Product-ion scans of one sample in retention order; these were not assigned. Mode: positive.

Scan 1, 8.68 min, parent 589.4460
m/z	RA
127.047	0.14
131.057	0.13
137.070	0.15
147.054	0.13
167.064	0.14
169.079	0.28
171.094	0.23
173.073	0.12
185.075	0.18
185.110	0.15
187.091	0.24
189.107	0.19
191.086	0.19
195.096	0.40
197.076	0.33
203.124	0.15
213.109	0.79
214.112	0.13
215.088	0.15
231.121	0.50
253.142	0.18
279.160	0.39
297.172	0.87
298.174	0.15
315.185	1.00
316.188	0.25
333.195	0.30
587.546	0.22

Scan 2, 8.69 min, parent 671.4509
m/z	RA
133.074	0.01
262.238	0.03
308.284	0.01
315.184	0.01
325.203	0.01
337.167	0.02
341.199	0.01
355.179	0.23
356.183	0.05
357.195	0.01
371.175	0.01
373.189	0.03
374.194	0.01
415.203	0.07
416.205	0.02
528.510	0.05
529.514	0.02
530.523	0.01
546.523	0.05
547.530	0.02
548.534	0.01
611.428	0.19
612.431	0.07
613.434	0.03
668.459	0.01
669.441	0.03
669.576	0.01
671.449	1.00

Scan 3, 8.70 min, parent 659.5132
m/z	RA
126.004	0.05
262.238	0.66
263.242	0.13
274.239	0.07
278.235	0.05
292.250	0.05
296.246	0.18
339.182	0.05
341.197	0.05
350.295	0.08
355.179	1.00
356.183	0.26
357.191	0.07
369.196	0.14
429.217	0.08
486.461	0.07
498.464	0.06
516.475	0.80
517.478	0.33
518.481	0.05
534.486	1.00
535.488	0.37
536.491	0.06
656.401	0.04
657.433	0.79

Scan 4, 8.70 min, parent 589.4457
m/z	RA
129.042	0.16
137.070	0.21
145.075	0.18
151.089	0.18
169.078	0.47
171.096	0.31
185.110	0.36
187.091	0.17
191.086	0.32
195.097	0.40
197.076	0.34
203.124	0.20
205.101	0.16
213.109	0.57
215.086	0.22
231.122	0.61
253.142	0.18
279.161	0.30
297.170	0.63
298.178	0.18
315.184	1.00
316.188	0.22
333.193	0.29
337.167	0.16
587.228	0.51
587.414	0.41
587.547	0.81
589.449	0.47

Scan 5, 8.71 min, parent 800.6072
m/z	RA
104.076	0.17
132.074	0.07
184.052	0.46
185.056	0.06
797.629	0.03
798.635	0.03
800.607	1.00

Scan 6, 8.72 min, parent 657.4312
m/z	RA
84.994	0.03
245.211	0.04
262.238	0.32
263.242	0.05
296.247	0.08
313.165	0.03
325.203	0.03
339.182	0.05
355.179	0.18
356.182	0.03
357.193	0.03
369.196	0.18
370.197	0.04
387.207	0.03
429.218	0.08
430.221	0.03
486.465	0.03
516.474	0.40
517.478	0.10
534.485	0.46
535.488	0.11
597.411	0.07
639.424	0.20
640.428	0.08
654.569	0.15
655.398	0.04
655.571	0.07
657.434	1.00

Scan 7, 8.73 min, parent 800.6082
m/z	RA
104.076	0.15
132.074	0.08
184.052	0.48
185.054	0.05
797.519	0.02
797.632	0.04
800.606	1.00

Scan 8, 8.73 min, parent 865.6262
m/z	RA
104.075	0.03
145.076	0.02
184.053	0.29
257.205	0.02
299.187	0.02
329.139	0.02
339.184	0.07
425.297	0.02
466.322	0.02
472.359	0.02
515.240	0.02
516.248	0.02
533.251	0.04
560.392	0.03
665.592	0.02
679.556	0.02
683.524	0.03
683.585	0.03
684.595	0.03
685.612	0.07
686.610	0.03
794.488	0.03
847.535	0.02
848.667	0.04
849.672	0.03
862.587	0.07
863.575	0.05
865.627	1.00

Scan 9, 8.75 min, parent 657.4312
m/z	RA
84.994	0.04
262.239	0.41
263.242	0.05
296.247	0.09
325.204	0.05
339.182	0.09
341.199	0.05
353.165	0.06
355.179	0.20
356.182	0.04
369.194	0.16
371.177	0.04
429.218	0.06
486.465	0.05
498.465	0.04
516.476	0.54
517.480	0.10
534.485	0.56
535.488	0.15
597.410	0.05
639.424	0.20
640.430	0.08
654.445	0.06
654.567	0.26
655.403	0.08
655.440	0.07
655.570	0.11
657.432	1.00

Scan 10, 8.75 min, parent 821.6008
m/z	RA
146.957	0.01
181.063	0.01
184.052	0.12
185.054	0.01
379.276	0.01
383.356	0.03
515.254	0.01
516.256	0.03
543.291	0.01
544.299	0.02
566.548	0.01
591.497	0.01
613.560	0.01
624.570	0.03
635.535	0.01
759.542	0.03
760.543	0.02
761.539	0.01
763.516	0.04
764.521	0.02
817.505	0.01
818.493	0.07
818.614	0.02
818.693	0.01
819.502	0.07
819.613	0.02
819.704	0.03
821.601	1.00

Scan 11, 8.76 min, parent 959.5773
m/z	RA
159.092	0.02
163.051	0.03
163.085	0.02
184.051	0.05
185.060	0.02
338.175	0.05
355.178	0.03
357.183	0.03
518.490	0.04
520.499	0.02
601.509	0.02
625.422	0.03
627.415	0.02
641.412	0.02
643.434	0.02
644.462	0.02
655.445	0.02
657.356	0.03
657.427	0.08
681.349	0.07
790.581	0.04
793.477	0.02
818.601	0.03
956.604	0.02
956.667	0.02
956.764	0.02
957.639	0.03
959.578	1.00

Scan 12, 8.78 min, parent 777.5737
m/z	RA
104.075	0.15
132.074	0.06
184.052	0.78
774.590	0.86
775.595	0.47
777.573	1.00

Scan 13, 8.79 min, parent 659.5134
m/z	RA
245.210	0.09
262.238	0.69
263.243	0.13
278.233	0.06
292.253	0.06
296.246	0.24
325.202	0.07
339.182	0.17
341.199	0.11
343.215	0.07
355.180	0.30
356.182	0.09
357.190	0.11
359.210	0.05
369.197	0.06
486.458	0.08
498.462	0.07
516.475	0.85
517.478	0.26
518.481	0.07
534.486	1.00
535.489	0.42
536.496	0.08
599.431	0.06
639.425	0.07
656.408	0.11
656.574	0.06
657.430	0.58

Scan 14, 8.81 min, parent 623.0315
m/z	RA
84.994	0.06
195.153	0.05
233.209	0.04
289.926	0.05
297.193	0.09
331.943	0.08
351.950	0.04
353.947	0.04
371.175	0.04
393.963	0.13
395.957	0.04
413.971	0.09
415.965	0.12
455.983	0.17
457.979	0.04
475.989	0.16
477.985	0.28
540.004	0.77
541.008	0.08
558.014	0.19
621.418	0.06
623.031	1.00

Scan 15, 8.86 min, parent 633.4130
m/z	RA
355.179	1.00
356.182	0.26
631.452	0.04
633.413	0.07

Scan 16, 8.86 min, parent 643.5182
m/z	RA
147.092	0.04
262.238	0.64
263.241	0.11
264.253	0.04
280.250	0.24
281.253	0.05
325.201	0.10
339.184	0.12
341.197	0.06
355.177	0.09
359.209	0.04
500.480	0.98
501.483	0.39
502.489	0.13
518.491	1.00
519.493	0.33
520.501	0.14
640.435	0.05
640.561	0.07
641.421	0.14
641.510	0.04
643.510	0.08

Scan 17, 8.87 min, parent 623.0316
m/z	RA
84.994	0.07
289.929	0.05
291.925	0.05
297.194	0.09
309.940	0.05
331.942	0.08
333.941	0.04
338.174	0.04
339.182	0.05
351.950	0.07
393.964	0.18
413.970	0.11
415.968	0.11
455.982	0.14
457.981	0.04
475.990	0.18
477.985	0.31
540.004	0.87
541.008	0.11
558.014	0.28
623.032	1.00

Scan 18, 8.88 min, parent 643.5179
m/z	RA
256.248	0.04
262.238	0.68
263.242	0.16
280.250	0.23
281.253	0.05
334.301	0.04
339.184	0.04
500.479	0.98
501.483	0.38
502.488	0.09
518.490	1.00
519.493	0.37
520.499	0.08
625.507	0.04

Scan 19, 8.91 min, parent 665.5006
m/z	RA
129.975	0.14
147.988	0.89
300.279	0.08
329.102	0.09
357.100	0.07
389.127	0.06
538.517	0.22
539.518	0.07
540.472	0.90
541.475	0.36
542.479	0.06
558.484	0.98
559.487	0.40
560.490	0.08
663.471	0.04
665.500	1.00

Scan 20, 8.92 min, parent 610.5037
m/z	RA
81.035	0.03
84.994	0.12
95.052	0.06
109.072	0.04
121.072	0.02
133.074	0.02
144.076	0.05
149.109	0.03
151.124	0.15
171.043	0.02
175.125	0.07
193.138	0.04
239.220	0.02
257.233	0.02
295.178	0.16
296.182	0.03
310.204	0.03
337.165	0.03
353.163	0.03
354.252	0.02
355.182	0.04
357.195	0.02
607.400	0.03
607.525	0.02
608.399	0.03
608.540	0.03
608.668	0.04
610.505	1.00

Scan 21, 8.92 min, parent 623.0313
m/z	RA
262.239	0.26
289.931	0.05
331.943	0.06
351.948	0.06
353.945	0.04
393.964	0.11
413.972	0.09
415.965	0.10
455.981	0.11
457.975	0.04
475.990	0.18
477.985	0.28
500.479	0.09
540.004	0.72
541.006	0.09
558.015	0.24
620.434	0.04
621.403	0.05
621.440	0.05
623.032	1.00

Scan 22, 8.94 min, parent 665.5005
m/z	RA
129.975	0.15
147.988	0.79
300.277	0.04
329.102	0.16
357.099	0.11
389.126	0.07
538.516	0.19
539.520	0.05
540.473	0.77
541.476	0.30
542.483	0.07
558.485	0.88
559.487	0.36
560.491	0.08
663.464	0.04
665.500	1.00

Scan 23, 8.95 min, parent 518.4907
m/z	RA
79.020	0.05
95.054	0.07
96.049	0.05
109.072	0.04
119.056	0.06
245.212	0.05
256.247	0.06
262.240	0.22
263.240	0.05
280.249	0.44
281.252	0.08
334.301	0.11
500.480	1.00
501.482	0.40
502.482	0.05
515.410	0.05
518.489	0.42

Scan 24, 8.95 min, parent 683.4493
m/z	RA
84.994	0.05
133.075	0.03
149.106	0.03
169.972	0.08
297.170	0.03
301.206	0.04
315.185	0.03
339.240	0.04
355.087	0.03
355.179	0.15
369.194	0.21
370.198	0.05
371.177	0.03
371.203	0.04
387.208	0.04
403.104	0.05
405.124	0.04
429.218	0.20
518.486	0.03
623.430	0.06
625.444	0.12
626.451	0.05
627.459	0.03
665.442	0.03
680.585	0.11
681.437	0.09
681.587	0.05
683.451	1.00

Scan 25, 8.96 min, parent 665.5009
m/z	RA
129.975	0.19
147.988	0.98
300.278	0.06
538.519	0.17
539.519	0.06
540.473	0.89
541.476	0.36
542.481	0.07
558.484	0.94
559.487	0.39
560.491	0.06
663.467	0.05
665.499	1.00

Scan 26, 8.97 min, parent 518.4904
m/z	RA
95.053	0.08
109.071	0.09
245.213	0.05
256.248	0.08
262.239	0.19
280.250	0.45
281.251	0.11
334.302	0.08
500.479	1.00
501.483	0.37
502.487	0.04
518.489	0.28

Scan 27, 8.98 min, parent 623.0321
m/z	RA
262.237	0.31
263.247	0.04
269.922	0.04
287.932	0.04
289.930	0.06
290.915	0.04
325.204	0.09
331.943	0.13
338.174	0.04
339.181	0.04
351.949	0.08
352.936	0.04
393.962	0.20
413.970	0.11
415.967	0.09
455.982	0.16
457.977	0.05
475.990	0.20
477.985	0.29
478.984	0.05
500.482	0.09
540.004	0.83
541.004	0.10
558.015	0.28
621.445	0.06
623.031	1.00

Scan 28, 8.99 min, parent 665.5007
m/z	RA
129.976	0.19
147.988	0.94
300.276	0.04
500.480	0.05
538.518	0.16
539.520	0.05
540.474	0.90
541.477	0.36
542.478	0.06
558.485	1.00
559.488	0.38
560.492	0.10
665.500	0.98

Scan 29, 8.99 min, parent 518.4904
m/z	RA
79.019	0.05
81.036	0.04
91.021	0.05
95.053	0.08
107.055	0.05
111.087	0.04
119.055	0.05
121.074	0.05
133.073	0.05
147.091	0.05
245.209	0.04
256.249	0.09
262.240	0.30
263.239	0.04
280.249	0.63
281.252	0.07
334.298	0.09
500.479	1.00
501.483	0.47
502.490	0.08
515.361	0.06
518.489	0.45

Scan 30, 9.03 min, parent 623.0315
m/z	RA
262.239	0.17
325.203	0.05
331.944	0.09
351.949	0.05
393.963	0.15
413.970	0.11
415.967	0.07
455.982	0.16
457.980	0.05
475.989	0.15
477.985	0.25
500.475	0.04
540.004	0.75
541.006	0.08
558.016	0.24
621.411	0.05
621.443	0.05
623.031	1.00

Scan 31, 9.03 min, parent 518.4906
m/z	RA
79.020	0.04
81.036	0.09
91.022	0.05
95.053	0.07
97.070	0.05
119.056	0.07
121.071	0.06
133.074	0.06
256.247	0.06
262.238	0.29
263.238	0.05
280.250	0.39
281.254	0.12
334.300	0.05
500.479	1.00
501.484	0.35
502.485	0.07
515.357	0.05
518.489	0.43

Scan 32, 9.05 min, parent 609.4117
m/z	RA
355.179	1.00
356.182	0.22
609.413	0.08

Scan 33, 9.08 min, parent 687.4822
m/z	RA
151.960	0.01
159.093	0.01
169.973	0.03
177.071	0.01
341.198	0.01
355.179	0.02
368.248	0.06
369.196	0.02
369.248	0.02
371.210	0.09
372.214	0.02
431.236	0.13
432.246	0.21
433.252	0.04
518.486	0.02
566.549	0.01
578.505	0.01
625.443	0.03
626.449	0.01
627.460	0.12
628.462	0.05
629.474	0.01
667.453	0.02
684.455	0.02
684.601	0.01
685.459	0.05
687.482	1.00

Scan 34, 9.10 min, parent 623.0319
m/z	RA
165.142	0.04
207.154	0.07
262.237	0.09
269.923	0.04
287.933	0.04
289.930	0.06
291.928	0.04
331.942	0.11
333.939	0.04
351.950	0.06
355.177	0.04
373.958	0.04
393.962	0.13
413.969	0.12
415.969	0.09
455.982	0.15
457.975	0.06
475.989	0.17
477.984	0.28
478.985	0.05
540.004	0.90
541.006	0.11
558.016	0.24
621.444	0.06
623.033	1.00

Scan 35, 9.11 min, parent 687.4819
m/z	RA
147.090	0.04
149.072	0.03
149.108	0.03
169.974	0.11
355.177	0.06
368.247	0.29
369.192	0.10
369.257	0.04
370.193	0.04
371.210	0.08
385.225	0.03
401.221	0.04
430.226	0.03
431.233	0.05
432.247	0.58
433.251	0.16
434.248	0.06
518.492	0.03
566.548	0.04
625.446	0.10
626.453	0.06
627.461	0.09
628.462	0.05
684.449	0.07
684.600	0.03
685.460	0.29
685.582	0.03
687.482	1.00

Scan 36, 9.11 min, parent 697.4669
m/z	RA
97.069	0.02
109.070	0.02
133.073	0.02
135.090	0.02
175.129	0.02
207.082	0.02
261.170	0.02
277.167	0.04
297.174	0.03
329.198	0.02
351.184	0.02
357.195	0.01
369.194	0.22
370.197	0.04
383.357	0.02
385.195	0.02
387.211	0.03
397.191	0.02
429.219	0.15
430.222	0.02
440.268	0.02
637.450	0.08
638.459	0.03
694.431	0.03
694.519	0.08
695.363	0.02
695.512	0.05
697.468	1.00

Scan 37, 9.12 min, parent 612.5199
m/z	RA
81.035	0.01
83.051	0.01
84.994	0.20
95.053	0.02
97.069	0.02
109.071	0.02
111.086	0.01
135.090	0.01
144.076	0.05
151.123	0.02
177.142	0.07
178.145	0.01
195.154	0.08
239.220	0.03
257.233	0.05
267.143	0.01
295.179	0.02
297.194	0.26
298.197	0.05
325.202	0.01
355.180	0.03
356.269	0.02
357.194	0.01
359.214	0.02
609.420	0.03
610.423	0.02
610.504	0.12
612.520	1.00

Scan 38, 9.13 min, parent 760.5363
m/z	RA
184.052	0.05
346.264	0.01
349.191	0.02
480.283	0.01
598.481	0.02
599.486	0.01
757.575	0.03
758.580	0.02
760.536	1.00

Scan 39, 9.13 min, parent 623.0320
m/z	RA
84.994	0.04
165.140	0.05
189.140	0.04
207.155	0.07
262.239	0.06
289.930	0.04
331.944	0.07
351.952	0.06
353.945	0.05
357.194	0.05
393.963	0.16
395.957	0.04
413.969	0.10
415.964	0.10
455.983	0.12
457.979	0.04
475.989	0.14
477.983	0.28
540.004	0.76
541.006	0.11
558.015	0.25
559.019	0.04
621.445	0.05
623.032	1.00

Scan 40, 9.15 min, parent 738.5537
m/z	RA
95.053	0.10
109.070	0.12
123.088	0.09
159.093	0.07
184.052	0.18
215.161	0.07
231.193	0.08
243.194	0.34
260.223	1.00
261.225	0.22
263.222	0.07
278.234	0.28
280.250	0.61
281.253	0.14
344.285	0.07
362.298	0.07
376.313	0.33
377.316	0.10
394.324	0.17
494.467	0.11
510.465	0.16
522.464	0.27
523.468	0.15
540.474	0.29
541.478	0.15
558.486	0.37
559.489	0.17
720.541	0.07

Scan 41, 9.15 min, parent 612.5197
m/z	RA
83.051	0.01
84.994	0.15
95.052	0.01
97.069	0.01
111.087	0.01
121.074	0.01
144.076	0.04
151.124	0.01
157.026	0.01
177.142	0.07
178.146	0.01
195.154	0.07
196.160	0.01
239.220	0.04
257.232	0.04
267.145	0.01
275.245	0.01
295.182	0.01
297.193	0.23
298.197	0.04
355.179	0.02
356.184	0.01
356.270	0.02
357.193	0.01
609.413	0.05
610.417	0.03
610.503	0.07
612.519	1.00

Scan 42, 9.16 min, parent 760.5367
m/z	RA
184.051	0.15
346.263	0.02
347.272	0.01
349.192	0.05
350.195	0.01
480.292	0.01
598.479	0.02
599.489	0.01
729.469	0.01
757.500	0.01
757.580	0.07
758.495	0.01
758.583	0.05
760.536	1.00

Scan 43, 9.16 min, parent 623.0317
m/z	RA
165.139	0.05
207.157	0.09
262.239	0.07
289.929	0.05
309.204	0.04
331.945	0.10
333.939	0.04
341.198	0.05
351.953	0.08
353.947	0.05
393.963	0.16
413.972	0.11
415.967	0.08
455.983	0.13
475.991	0.14
477.984	0.31
540.004	0.84
541.008	0.07
558.014	0.26
621.443	0.05
623.031	1.00

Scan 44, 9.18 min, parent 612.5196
m/z	RA
83.051	0.01
84.994	0.18
95.053	0.02
97.069	0.02
107.054	0.01
109.071	0.01
111.087	0.01
123.088	0.01
135.090	0.01
137.105	0.01
144.076	0.03
151.122	0.01
171.043	0.01
177.142	0.06
195.154	0.07
196.158	0.01
239.220	0.04
257.233	0.04
267.145	0.01
297.193	0.23
298.197	0.04
355.180	0.02
356.269	0.02
357.193	0.01
609.413	0.04
610.419	0.03
610.504	0.07
612.519	1.00

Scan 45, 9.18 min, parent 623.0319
m/z	RA
84.994	0.04
95.053	0.04
165.142	0.05
189.143	0.05
207.155	0.05
262.237	0.06
269.924	0.04
289.931	0.06
309.193	0.04
331.944	0.08
351.950	0.05
353.947	0.05
373.956	0.04
393.965	0.19
413.970	0.09
415.966	0.10
455.984	0.12
457.979	0.07
475.989	0.17
477.985	0.28
540.003	0.78
541.008	0.09
558.014	0.29
621.448	0.06
623.032	1.00

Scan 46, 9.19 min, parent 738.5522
m/z	RA
146.954	0.10
184.052	1.00
185.055	0.07
203.162	0.07
220.019	0.07
243.195	0.12
260.222	0.34
261.226	0.10
278.236	0.09
280.252	0.25
293.270	0.09
361.266	0.19
376.315	0.15
394.323	0.10
432.248	0.10
510.461	0.09
522.466	0.07
523.474	0.06
540.477	0.13
541.479	0.07
555.470	0.10
558.485	0.17
559.489	0.07
679.464	0.22
680.472	0.07
735.479	0.08
736.502	0.10
736.556	0.08

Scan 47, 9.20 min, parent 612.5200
m/z	RA
83.051	0.01
84.994	0.20
85.997	0.01
95.053	0.02
97.068	0.02
109.071	0.01
121.074	0.01
123.088	0.01
144.076	0.03
177.142	0.07
195.154	0.08
239.221	0.04
257.232	0.04
275.244	0.02
297.193	0.26
298.197	0.06
355.177	0.02
356.274	0.02
609.419	0.02
610.418	0.02
610.503	0.05
612.519	1.00

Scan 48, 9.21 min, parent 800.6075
m/z	RA
104.076	0.18
105.080	0.02
132.074	0.07
178.084	0.02
184.052	0.23
185.056	0.03
472.356	0.01
797.628	0.02
798.527	0.01
798.633	0.01
800.608	1.00

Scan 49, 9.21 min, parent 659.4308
m/z	RA
177.068	0.06
355.179	1.00
356.182	0.28
357.186	0.05
500.482	0.08
518.490	0.15
641.441	0.06
656.460	0.04
656.571	0.06
657.460	0.07
659.433	0.27

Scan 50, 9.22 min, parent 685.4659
m/z	RA
157.077	0.01
189.105	0.01
213.107	0.01
231.122	0.01
297.172	0.01
315.183	0.01
329.200	0.02
368.249	0.01
369.195	0.15
370.198	0.04
371.202	0.01
387.207	0.03
388.212	0.01
429.219	0.08
430.224	0.02
432.249	0.02
625.443	0.05
626.451	0.02
627.458	0.01
653.446	0.01
682.596	0.03
683.444	0.01
683.603	0.01
685.466	1.00

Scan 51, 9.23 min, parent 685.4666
m/z	RA
213.109	0.01
297.174	0.01
329.201	0.01
369.195	0.20
370.199	0.05
387.207	0.03
429.219	0.09
430.223	0.02
625.444	0.06
626.446	0.02
682.597	0.01
685.466	1.00

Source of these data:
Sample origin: Sarcophyton glaucum
Instrument: maXis
Preparation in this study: Dried coral extracted with dichloromethane-methanol (1:1); reverse-phase C18 LC, ESI positive mode on a Bruker maXis QTOF.
Method: C18 reverse phase, ESI positive, maXis
Setting: marine, 5-30 m depth
Extract: dichloromethane-methanol (1:1)
Material: soft coral, dried
Data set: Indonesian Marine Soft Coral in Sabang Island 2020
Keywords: Diterpenoid, Cembrane, Sabang Island
